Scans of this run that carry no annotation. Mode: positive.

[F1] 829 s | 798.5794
[462.2113,52]
[534.2593,53]
[535.2714,86]
[574.3408,100]
[575.3494,56]
[680.4655,57]
[686.4596,237]
[794.5840,64]
[795.6032,74]
[798.5834,999]

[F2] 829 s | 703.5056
[166.0845,83]
[327.2141,78]
[479.2583,116]
[591.3837,267]
[592.3877,80]
[699.5784,76]
[700.5645,88]
[700.5927,174]
[701.5991,126]
[703.5085,999]

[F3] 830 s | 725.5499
[115.0558,58]
[146.1214,64]
[243.1783,60]
[475.8302,59]
[721.4879,63]
[722.4237,58]
[722.4836,108]
[722.5862,52]
[723.5737,114]
[725.5503,999]

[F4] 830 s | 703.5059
[367.1371,29]
[479.2600,105]
[480.2697,64]
[591.3878,247]
[592.3925,94]
[593.3987,27]
[699.5829,32]
[700.5776,54]
[701.6010,54]
[703.5128,999]

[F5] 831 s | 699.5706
[327.1469,112]
[367.1369,142]
[439.2613,108]
[439.2927,90]
[461.2482,102]
[479.2642,368]
[480.2610,96]
[591.3881,999]
[592.3904,252]
[699.5755,507]

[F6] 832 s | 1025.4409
[513.2307,999]
[514.2335,390]
[515.2364,105]
[516.2406,40]
[1025.4493,91]

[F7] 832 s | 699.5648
[181.0498,57]
[253.0755,84]
[327.1445,74]
[367.1363,96]
[461.2620,73]
[479.2651,392]
[495.3272,71]
[591.3895,999]
[592.3956,184]
[647.4545,58]

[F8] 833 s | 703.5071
[367.1401,21]
[461.2510,23]
[479.2634,98]
[480.2674,37]
[591.3893,296]
[592.3929,110]
[593.3970,29]
[701.5939,12]
[703.5143,999]

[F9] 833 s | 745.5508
[212.1016,78]
[275.2028,76]
[338.4052,85]
[466.2758,92]
[490.2354,74]
[709.3827,262]
[741.6158,87]
[742.5519,79]
[743.5822,95]
[745.5606,999]

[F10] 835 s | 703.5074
[461.2467,22]
[479.2616,64]
[480.2640,23]
[591.3886,224]
[592.3907,67]
[593.3926,22]
[703.5146,999]

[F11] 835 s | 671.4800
[231.2190,62]
[311.3000,110]
[329.2071,111]
[365.3199,93]
[391.2452,69]
[443.2757,125]
[444.2814,70]
[515.3126,69]
[590.5777,60]
[671.4872,999]

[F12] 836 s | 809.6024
[146.1181,99]
[253.0724,196]
[307.0757,103]
[534.2634,230]
[535.2712,684]
[536.2722,204]
[806.5848,100]
[807.5555,128]
[807.6078,157]
[809.6108,999]

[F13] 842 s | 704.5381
[190.1231,152]
[245.1166,155]
[276.1557,123]
[286.1447,257]
[304.1572,123]
[322.1653,164]
[350.1624,156]
[462.2890,135]
[701.5354,202]
[704.5455,999]

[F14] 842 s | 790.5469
[122.0978,152]
[124.0845,100]
[124.1016,67]
[128.1067,999]
[129.1116,97]
[130.1595,355]
[495.2701,85]
[551.3354,123]
[663.4587,105]
[664.4575,93]

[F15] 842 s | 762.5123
[439.2069,162]
[495.2668,509]
[496.2672,179]
[551.3286,256]
[552.3362,108]
[553.3382,84]
[607.3901,123]
[663.4544,999]
[664.4597,332]
[725.3738,227]

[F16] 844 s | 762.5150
[100.0748,113]
[439.2066,172]
[495.2652,670]
[496.2691,186]
[551.3292,355]
[552.3287,182]
[607.3896,119]
[663.4543,999]
[664.4557,282]
[725.3754,229]

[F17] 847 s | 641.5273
[283.2597,111]
[364.2489,107]
[639.4266,93]
[639.5432,78]
[641.5282,999]

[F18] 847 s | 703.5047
[286.1421,95]
[462.2748,112]
[479.2612,92]
[495.2668,163]
[551.3231,78]
[591.3846,235]
[663.4522,117]
[701.4040,289]
[701.5620,155]
[703.5098,999]

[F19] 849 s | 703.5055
[439.2046,131]
[479.2619,127]
[495.2635,275]
[551.3325,159]
[591.3875,234]
[592.3881,143]
[607.3808,125]
[701.3914,293]
[701.5261,159]
[703.5127,999]

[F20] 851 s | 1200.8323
[537.3944,999]
[538.3952,483]
[539.3833,240]
[540.4006,82]
[552.3260,49]
[685.4317,361]
[686.4291,165]
[785.3370,77]
[1200.8262,103]

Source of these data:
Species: Cyanobacteria
Mass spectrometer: maXis
Preparation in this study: Crude extracts of field-collected cyanobacteria analysed by LC-MS/MS on a Bruker maXis instrument.
Material: field-collected marine cyanobacteria crude extract
Method: maXis LC-MS/MS
Title: Marine Cyanobacteria of Panamanian and Red Sea Origin
Repository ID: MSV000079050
